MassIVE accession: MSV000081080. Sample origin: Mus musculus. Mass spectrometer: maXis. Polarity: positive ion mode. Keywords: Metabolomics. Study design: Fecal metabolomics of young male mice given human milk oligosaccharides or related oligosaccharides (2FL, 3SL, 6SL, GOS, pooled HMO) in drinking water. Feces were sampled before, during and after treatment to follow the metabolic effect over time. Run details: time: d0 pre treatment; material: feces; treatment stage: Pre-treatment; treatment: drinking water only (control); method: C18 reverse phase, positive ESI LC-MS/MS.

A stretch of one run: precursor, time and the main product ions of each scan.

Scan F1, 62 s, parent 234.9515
**Intense (> 20 %)** 120.077; 151.127; 198.930; 216.940; 233.124; 234.952
**Moderate (5–20 %)** 84.081; 84.960; 91.027; 103.057; 121.056; 127.041; 133.046; 139.037; 147.092; 162.033; 162.110; 163.092; 174.097; 190.121; 202.076; 228.801

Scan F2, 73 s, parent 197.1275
**Intense (> 20 %)** 120.952; 138.962; 156.968; 174.981
**Moderate (5–20 %)** 86.967; 91.059; 102.950; 110.073; 116.980; 124.113; 128.955; 136.080; 139.960; 140.960; 141.048; 148.058; 150.089; 175.019; 175.974; 176.983; 181.018; 190.125

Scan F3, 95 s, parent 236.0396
**Intense (> 20 %)** 133.075; 134.058; 144.044; 148.037; 162.056; 189.135; 192.035; 200.003; 220.031
**Moderate (5–20 %)** 116.051; 123.046; 134.075; 137.954; 163.056; 172.007; 174.986; 202.078; 208.930; 210.053; 216.947; 221.162; 228.055

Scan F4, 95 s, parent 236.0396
**Intense (> 20 %)** 134.061; 144.045; 162.055; 218.012
**Moderate (5–20 %)** 116.049; 135.078; 146.060; 148.039; 149.107; 163.062; 181.924; 190.017; 192.032; 199.998; 200.952; 202.016; 206.013; 210.043; 216.941; 219.968; 220.029; 224.022

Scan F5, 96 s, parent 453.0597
**Intense (> 20 %)** 202.018; 246.008; 247.010; 264.018; 273.025; 282.028; 300.038
**Moderate (5–20 %)** 110.072; 162.059; 200.001; 220.026; 224.025; 238.039; 245.185; 250.132; 254.035; 256.051; 265.022; 278.142; 283.030; 284.029; 453.056

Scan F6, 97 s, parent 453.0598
**Intense (> 20 %)** 246.006; 264.018; 273.023; 282.028
**Moderate (5–20 %)** 120.079; 162.058; 202.015; 206.014; 218.010; 220.024; 224.025; 238.041; 244.180; 245.199; 247.015; 254.039; 256.050; 283.033; 300.037; 348.165; 411.086; 453.060

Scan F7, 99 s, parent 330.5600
**Intense (> 20 %)** 162.055; 202.018; 246.008; 264.015; 282.029
**Moderate (5–20 %)** 116.048; 134.061; 144.043; 163.060; 174.022; 184.006; 190.050; 192.034; 200.002; 206.014; 220.028; 224.022; 238.039; 254.036; 256.051; 283.033; 300.039

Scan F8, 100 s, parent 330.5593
**Intense (> 20 %)** 162.055; 163.060; 202.018; 246.008; 264.017; 282.029
**Moderate (5–20 %)** 116.050; 134.062; 144.046; 174.024; 184.007; 190.048; 192.032; 206.014; 210.044; 220.026; 224.022; 236.022; 238.037; 254.035; 256.050; 265.019

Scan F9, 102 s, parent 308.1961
**Intense (> 20 %)** 136.100; 137.110; 220.184; 221.168; 282.032; 308.196
**Moderate (5–20 %)** 84.084; 84.960; 93.045; 95.045; 167.981; 175.127; 206.010; 213.082; 221.031; 233.988; 238.039; 262.189; 264.019; 264.209; 266.183; 272.172

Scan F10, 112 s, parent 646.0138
**Intense (> 20 %)** 644.011
**Moderate (5–20 %)** 156.078; 158.087; 159.085; 190.065; 214.086; 217.139; 231.156; 246.016; 309.690; 320.153; 326.210; 379.162; 427.376; 471.526; 484.443; 489.246; 502.281; 528.103; 533.921; 541.999; 646.019

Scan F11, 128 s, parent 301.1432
**Intense (> 20 %)** 195.091
**Moderate (5–20 %)** 86.099; 89.041; 115.056; 130.070; 139.041; 157.133; 165.112; 176.103; 181.078; 182.084; 197.109; 198.088; 207.089; 209.094; 241.132; 248.938; 250.083; 255.161; 261.926; 267.110; 285.125

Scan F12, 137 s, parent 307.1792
**Intense (> 20 %)** 84.081; 112.089; 116.076; 120.079; 130.065; 137.110; 149.020; 168.084; 170.098; 175.121; 179.071; 188.068; 205.170; 220.182; 221.166; 234.159; 262.150; 263.906; 264.165; 264.206; 266.189; 275.140

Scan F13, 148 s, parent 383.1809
**Intense (> 20 %)** 84.083; 99.076; 110.073; 130.086; 148.075; 167.054; 178.135; 188.138; 191.070; 192.099; 209.081; 219.066; 229.110; 235.117; 253.128; 268.089; 276.120; 295.194; 313.203; 314.217; 331.216; 383.185

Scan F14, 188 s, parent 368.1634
**Intense (> 20 %)** 84.082; 120.083; 130.086; 148.077; 160.099; 163.085; 191.083; 195.093; 196.096; 221.164; 229.135; 239.117; 274.155; 279.148; 292.181; 294.159; 320.162; 322.160; 323.167; 352.163; 366.180
**Moderate (5–20 %)** 275.158

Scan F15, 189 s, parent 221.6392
**Intense (> 20 %)** 107.049
**Moderate (5–20 %)** 108.054; 113.986; 119.078; 121.065; 121.091; 131.065; 136.066; 145.107; 148.074; 149.061; 152.959; 173.110; 174.092; 174.985; 175.993; 181.076; 182.083; 203.150; 207.092; 207.116; 220.102

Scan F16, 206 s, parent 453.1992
**Intense (> 20 %)** 453.197
**Moderate (5–20 %)** 100.090; 116.070; 120.081; 130.065; 136.075; 153.103; 159.093; 164.106; 176.144; 182.121; 187.146; 208.093; 231.117; 289.154; 302.674; 304.167; 306.142; 317.124; 392.168; 392.200; 408.234

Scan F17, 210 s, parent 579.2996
**Intense (> 20 %)** 176.092; 263.139; 289.176; 317.169
**Moderate (5–20 %)** 97.029; 116.072; 120.080; 129.100; 130.084; 144.084; 153.063; 173.091; 177.099; 201.122; 205.096; 217.115; 224.100; 226.118; 238.112; 243.152; 290.179; 464.231

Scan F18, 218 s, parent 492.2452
**Intense (> 20 %)** 120.082; 492.247
**Moderate (5–20 %)** 84.081; 110.070; 116.069; 128.068; 130.087; 136.077; 138.066; 147.076; 148.077; 154.061; 163.090; 170.060; 190.077; 205.107; 207.107; 227.106; 228.108; 268.095; 345.162; 490.183

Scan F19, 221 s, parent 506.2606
**Intense (> 20 %)** 506.261
**Faint (≤ 5 %)** 110.074; 120.080; 130.064; 130.087; 136.076; 145.096; 155.083; 159.093; 164.084; 175.089; 180.100; 183.112; 190.100; 215.137; 263.143; 295.143; 341.084; 349.145; 379.141; 389.183; 503.303

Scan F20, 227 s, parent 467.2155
**Intense (> 20 %)** 110.070; 136.076; 156.078; 465.279; 467.212
**Moderate (5–20 %)** 116.074; 120.082; 130.068; 147.110; 167.066; 215.142; 239.177; 245.091; 286.078; 297.076; 305.081; 311.106; 312.163; 330.159; 401.104; 450.295; 465.192

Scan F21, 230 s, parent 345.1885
**Intense (> 20 %)** 273.167; 345.188
**Moderate (5–20 %)** 274.170
**Faint (≤ 5 %)** 91.054; 103.055; 120.080; 136.073; 149.092; 152.030; 172.083; 179.082; 184.047; 190.038; 213.139; 215.128; 227.082; 263.171; 275.168; 285.151; 299.097; 330.208; 335.126

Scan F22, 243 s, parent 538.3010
**Intense (> 20 %)** 163.087; 181.098; 248.176
**Moderate (5–20 %)** 182.102; 249.179; 276.170
**Faint (≤ 5 %)** 84.080; 110.070; 120.082; 144.086; 155.074; 156.084; 164.090; 197.135; 199.110; 201.123; 206.052; 230.166; 295.111; 380.182; 413.266; 423.235

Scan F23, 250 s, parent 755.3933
**Intense (> 20 %)** 465.270; 755.395
**Moderate (5–20 %)** 116.068; 119.091; 129.103; 147.123; 189.097; 199.177; 232.073; 284.115; 319.234; 380.174; 453.202; 466.268; 511.852; 514.117; 566.238; 588.983; 601.306; 656.184; 658.334; 664.179

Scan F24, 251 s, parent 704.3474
**Intense (> 20 %)** 183.084; 263.136; 283.129; 284.126; 301.137; 302.141; 328.150; 396.213; 414.224; 415.223; 424.204; 442.216; 516.296; 644.009
**Moderate (5–20 %)** 110.070; 116.074; 200.136; 301.170; 329.140; 397.214; 583.291; 590.285

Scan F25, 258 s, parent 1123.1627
**Intense (> 20 %)** 86.095; 159.093; 182.092; 203.083; 210.091; 387.198
**Moderate (5–20 %)** 160.094; 204.084; 215.138; 285.138; 286.153; 287.157; 389.178; 405.216; 416.197; 443.217; 478.107; 542.252; 678.212; 878.686; 959.245; 1024.347

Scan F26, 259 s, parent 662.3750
**Intense (> 20 %)** 129.103; 158.077; 166.089; 215.139; 224.137; 235.079; 241.155; 242.168; 259.166; 263.139; 286.173; 287.158; 330.166; 372.248; 400.241; 471.292; 530.821; 542.252; 543.247
**Moderate (5–20 %)** 229.158; 289.160; 581.356

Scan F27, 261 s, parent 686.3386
**Intense (> 20 %)** 263.140; 283.127; 396.213; 397.214; 424.208; 543.285; 571.270
**Moderate (5–20 %)** 116.071; 120.082; 211.141; 239.064; 239.104; 245.162; 267.097; 277.155; 285.135; 293.118; 310.137; 398.217; 511.285; 525.274; 684.365

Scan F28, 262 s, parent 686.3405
**Intense (> 20 %)** 110.071; 116.071; 129.104; 211.109; 223.150; 239.108; 243.125; 263.140; 283.127; 368.210; 396.211; 397.213; 424.206; 622.031
**Moderate (5–20 %)** 120.083; 167.079; 223.070; 264.145; 347.123; 352.189; 432.119; 571.275

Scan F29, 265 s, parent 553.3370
**Intense (> 20 %)** 297.197; 325.190
**Moderate (5–20 %)** 184.115; 206.143; 254.157; 279.185; 298.199; 326.193; 438.272
**Faint (≤ 5 %)** 116.070; 120.078; 130.088; 186.098; 193.092; 207.139; 212.108; 213.115; 295.164; 299.201; 327.196; 439.278; 553.331

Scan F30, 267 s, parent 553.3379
**Intense (> 20 %)** 297.196; 298.200; 325.192
**Moderate (5–20 %)** 184.112; 212.107; 254.155; 279.185; 326.195; 438.270
**Faint (≤ 5 %)** 86.098; 116.071; 129.104; 185.120; 206.140; 255.158; 269.203; 295.164; 297.161; 299.203; 439.276; 551.383; 553.343

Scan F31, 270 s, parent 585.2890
**Intense (> 20 %)** 116.071; 120.083; 182.082; 183.080; 210.080; 263.137; 295.167; 296.169; 323.160; 442.230
**Moderate (5–20 %)** 134.100; 154.088; 155.106; 163.150; 184.093; 228.140; 233.167; 251.140; 271.143; 277.159; 324.163; 351.137

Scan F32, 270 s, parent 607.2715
**Intense (> 20 %)** 120.082; 129.104; 180.101; 199.181; 206.075; 226.115; 229.155; 235.108; 236.112; 240.130; 263.103; 264.102; 274.141; 331.168; 359.171; 377.186; 412.228; 420.180; 563.242; 564.246; 605.376; 607.272

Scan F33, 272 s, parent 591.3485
**Intense (> 20 %)** 278.191
**Moderate (5–20 %)** 117.070; 233.133; 279.194
**Faint (≤ 5 %)** 91.055; 105.069; 155.086; 178.077; 179.086; 191.086; 218.107; 234.136; 280.198

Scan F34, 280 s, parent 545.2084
**Intense (> 20 %)** 278.185; 355.261; 411.221; 429.229; 447.243; 509.182; 527.192; 528.202; 545.204
**Moderate (5–20 %)** 172.133; 225.157; 229.150; 356.268; 386.243; 393.214; 409.187; 412.221; 424.111; 448.244; 491.177; 526.587; 529.214

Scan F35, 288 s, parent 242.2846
**Intense (> 20 %)** 100.114; 142.159; 143.163; 186.222; 242.282
**Moderate (5–20 %)** 61.086; 71.975; 88.932; 90.947; 130.163; 130.931; 136.937; 141.107; 144.008; 162.965; 184.207; 187.070; 191.001; 197.042; 200.955; 227.124; 231.216

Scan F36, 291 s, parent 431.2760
**Intense (> 20 %)** 431.275
**Moderate (5–20 %)** 95.085; 119.084; 131.090; 133.100; 135.121; 159.116; 161.130; 173.136; 191.139; 211.067; 213.163; 214.101; 222.153; 229.074; 230.122; 264.909; 268.135; 300.041; 321.123; 355.264; 356.270

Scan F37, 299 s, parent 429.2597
**Intense (> 20 %)** 429.259
**Moderate (5–20 %)** 82.949; 84.084; 91.057; 92.056; 119.090; 128.989; 145.104; 168.114; 175.111; 179.106; 186.093; 228.068; 229.114; 237.096; 242.131; 251.178; 299.896; 323.187; 365.027; 417.107; 427.263

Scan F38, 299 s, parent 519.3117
**Intense (> 20 %)** 447.293; 519.313
**Moderate (5–20 %)** 197.129; 215.115; 363.246; 448.294; 449.298
**Faint (≤ 5 %)** 84.086; 162.058; 178.087; 197.104; 198.135; 216.136; 228.152; 233.169; 328.201; 345.344; 347.149; 385.203; 402.870; 413.804; 517.335

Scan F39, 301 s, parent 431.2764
**Intense (> 20 %)** 429.261; 431.276
**Moderate (5–20 %)** 48.995; 54.926; 86.098; 152.025; 175.146; 189.131; 196.092; 203.953; 217.052; 236.197; 251.093; 256.901; 290.063; 308.191; 316.815; 346.239; 348.143; 351.060; 355.269; 429.308

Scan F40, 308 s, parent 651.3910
**Intense (> 20 %)** 579.364; 580.375; 651.391
**Moderate (5–20 %)** 133.103; 221.118; 327.217; 332.129; 404.120; 419.086; 426.858; 468.835; 507.195; 511.237; 529.813; 529.886; 537.233; 579.259; 581.373; 584.347; 593.218; 632.318; 649.409

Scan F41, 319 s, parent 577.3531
**Intense (> 20 %)** 505.337; 506.334; 577.354
**Moderate (5–20 %)** 160.045; 398.850; 435.251; 470.810; 507.346
**Faint (≤ 5 %)** 192.090; 251.100; 288.244; 323.216; 339.891; 359.235; 399.164; 412.846; 450.333; 468.282; 481.359; 491.906; 509.054; 553.210

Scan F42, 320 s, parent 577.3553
**Intense (> 20 %)** 505.333; 577.356
**Moderate (5–20 %)** 506.337
**Faint (≤ 5 %)** 86.100; 139.121; 143.119; 219.142; 242.149; 287.165; 311.326; 357.842; 361.260; 376.128; 376.379; 394.842; 417.070; 429.295; 443.282; 487.397; 507.342; 531.966; 575.295

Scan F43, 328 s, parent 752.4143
**Intense (> 20 %)** 86.097; 129.103; 130.106; 159.091; 187.143; 189.089; 199.070; 199.177; 200.106; 201.120; 213.071; 227.172; 231.079; 232.084; 244.093; 284.161; 286.136; 315.133; 359.138; 456.153; 474.160; 563.291

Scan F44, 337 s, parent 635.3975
**Intense (> 20 %)** 635.394
**Moderate (5–20 %)** 228.107; 243.139; 263.022; 278.120; 299.101; 329.168; 353.210; 393.918; 428.766; 455.121; 465.275; 474.315; 477.959; 510.302; 510.796; 513.441; 514.694; 549.387; 557.356; 563.378; 564.375

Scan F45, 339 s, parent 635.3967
**Intense (> 20 %)** 563.377; 635.397
**Moderate (5–20 %)** 84.082; 564.375
**Faint (≤ 5 %)** 107.088; 213.156; 253.189; 314.875; 340.874; 363.111; 368.197; 430.847; 442.336; 455.880; 480.478; 480.530; 527.824; 548.921; 564.432; 565.392; 604.533; 628.344

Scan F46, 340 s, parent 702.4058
**Intense (> 20 %)** 333.181; 334.184
**Moderate (5–20 %)** 229.155; 287.176; 446.265; 474.258
**Faint (≤ 5 %)** 116.071; 158.118; 214.122; 243.149; 269.162; 289.155; 297.160; 315.170; 335.188; 360.193; 361.179; 402.240; 447.266; 475.261; 587.344; 588.345

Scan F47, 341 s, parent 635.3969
**Intense (> 20 %)** 563.375; 635.397
**Moderate (5–20 %)** 564.382; 565.381
**Faint (≤ 5 %)** 111.116; 176.136; 177.087; 177.113; 180.033; 259.930; 288.930; 291.843; 301.116; 319.097; 429.289; 446.918; 449.081; 457.843; 458.831; 470.551; 501.319; 558.196

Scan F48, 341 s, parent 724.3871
**Intense (> 20 %)** 364.220; 523.286; 549.263; 680.364; 724.386
**Moderate (5–20 %)** 86.103; 136.080; 173.129; 185.090; 243.944; 267.167; 283.141; 339.198; 365.227; 374.208; 521.270; 522.281; 550.267; 550.441; 562.766; 567.318; 681.375

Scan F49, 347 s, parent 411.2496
**Intense (> 20 %)** 411.246
**Moderate (5–20 %)** 97.064; 126.066; 147.119; 157.196; 179.985; 186.120; 187.076; 232.928; 241.087; 248.969; 252.175; 255.949; 275.895; 311.130; 312.829; 320.886; 326.908; 336.947; 368.865; 370.360; 371.853

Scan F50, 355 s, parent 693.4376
**Intense (> 20 %)** 621.423; 693.437
**Moderate (5–20 %)** 120.084; 127.101; 129.101; 135.168; 136.078; 196.117; 226.112; 271.124; 411.724; 423.325; 454.279; 460.737; 492.744; 505.383; 510.796; 646.693; 651.910; 660.828; 675.416; 691.424

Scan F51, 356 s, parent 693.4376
**Intense (> 20 %)** 693.437
**Moderate (5–20 %)** 621.419
**Faint (≤ 5 %)** 84.042; 84.080; 110.075; 112.088; 129.102; 243.131; 335.376; 358.218; 443.307; 445.331; 446.288; 465.267; 497.903; 505.331; 531.727; 544.302; 558.478; 613.714; 622.024; 622.420

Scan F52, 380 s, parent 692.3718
**Intense (> 20 %)** 692.373
**Moderate (5–20 %)** 84.081; 129.111; 136.060; 136.078; 174.105; 195.116; 226.116; 288.921; 336.179; 382.700; 410.842; 459.319; 481.412; 534.257; 557.244; 559.295; 562.743; 563.857; 608.745; 616.351; 641.864

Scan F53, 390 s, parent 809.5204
**Intense (> 20 %)** 809.520
**Moderate (5–20 %)** 85.046; 120.080; 127.122; 129.100; 136.075; 173.131; 284.172; 309.194; 342.193; 493.804; 500.421; 520.361; 542.286; 548.270; 566.962; 630.752; 670.842; 710.714; 721.364; 737.498; 789.772

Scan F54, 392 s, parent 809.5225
**Intense (> 20 %)** 809.518
**Moderate (5–20 %)** 109.105; 111.051; 117.958; 120.084; 129.106; 141.072; 171.932; 190.109; 197.128; 229.121; 235.105; 237.158; 261.098; 314.216; 343.194; 407.737; 457.257; 563.191; 671.403; 740.968; 788.381

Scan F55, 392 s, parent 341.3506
**Intense (> 20 %)** 296.295; 297.300
**Moderate (5–20 %)** 79.056; 159.116; 176.115; 190.809; 202.904; 206.926; 211.887; 216.908; 226.035; 258.864; 261.185; 273.106; 274.889; 277.844; 281.908; 289.911; 299.910; 306.929; 313.902; 331.217

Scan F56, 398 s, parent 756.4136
**Intense (> 20 %)** 86.097; 129.103; 159.093; 187.147; 199.179; 201.123; 203.084; 227.066; 229.117; 231.080; 244.092; 248.107; 284.159; 286.141; 298.100; 315.125; 357.181; 359.135; 456.155; 457.141; 474.167; 483.295

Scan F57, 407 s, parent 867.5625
**Intense (> 20 %)** 867.563
**Moderate (5–20 %)** 86.098; 101.073; 115.087; 206.102; 217.072; 268.060; 367.203; 419.282; 460.029; 482.730; 490.179; 547.302; 580.653; 582.494; 588.757; 661.273; 685.388; 686.283; 776.110; 795.543; 865.530

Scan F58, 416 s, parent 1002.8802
**Intense (> 20 %)** 231.080; 244.091; 359.131; 474.165; 475.181; 587.243; 700.340
**Moderate (5–20 %)** 159.091; 200.102; 201.146; 216.098; 228.171; 299.103; 377.251; 385.212; 456.168; 457.151; 523.316; 559.260; 560.257; 589.246; 997.222

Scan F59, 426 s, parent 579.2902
**Intense (> 20 %)** 301.140; 302.144
**Moderate (5–20 %)** 68.989; 86.100; 129.101; 145.971; 152.142; 159.086; 197.163; 303.141; 359.212; 424.820; 452.245
**Faint (≤ 5 %)** 167.154; 240.136; 365.122; 367.847; 369.866; 393.978; 399.887; 442.851; 573.180

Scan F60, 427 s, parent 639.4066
**Intense (> 20 %)** 639.407
**Faint (≤ 5 %)** 66.929; 173.010; 188.070; 267.328; 297.008; 339.221; 375.246; 383.351; 426.703; 438.765; 440.812; 454.812; 459.351; 501.213; 514.780; 530.321; 537.178; 538.497; 553.297; 560.957; 636.405

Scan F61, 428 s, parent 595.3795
**Intense (> 20 %)** 595.379
**Moderate (5–20 %)** 129.103
**Faint (≤ 5 %)** 104.053; 116.077; 149.090; 187.142; 201.125; 225.151; 232.033; 243.117; 254.225; 260.941; 282.168; 297.899; 301.138; 315.125; 319.258; 339.192; 365.137; 389.230; 556.381; 560.251

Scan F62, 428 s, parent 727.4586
**Intense (> 20 %)** 727.461
**Moderate (5–20 %)** 86.096; 157.136; 162.104; 205.102; 407.897; 424.808; 437.213; 441.259; 478.146; 498.824; 514.005; 523.004; 541.930; 553.931; 559.348; 584.256; 605.223; 646.405; 669.735; 723.955; 724.432

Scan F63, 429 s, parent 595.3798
**Intense (> 20 %)** 595.381
**Moderate (5–20 %)** 509.269
**Faint (≤ 5 %)** 87.058; 103.075; 129.100; 161.100; 222.128; 264.110; 275.204; 280.115; 286.138; 295.072; 300.161; 302.138; 315.191; 351.884; 357.228; 366.346; 439.169; 446.164; 559.253; 592.868
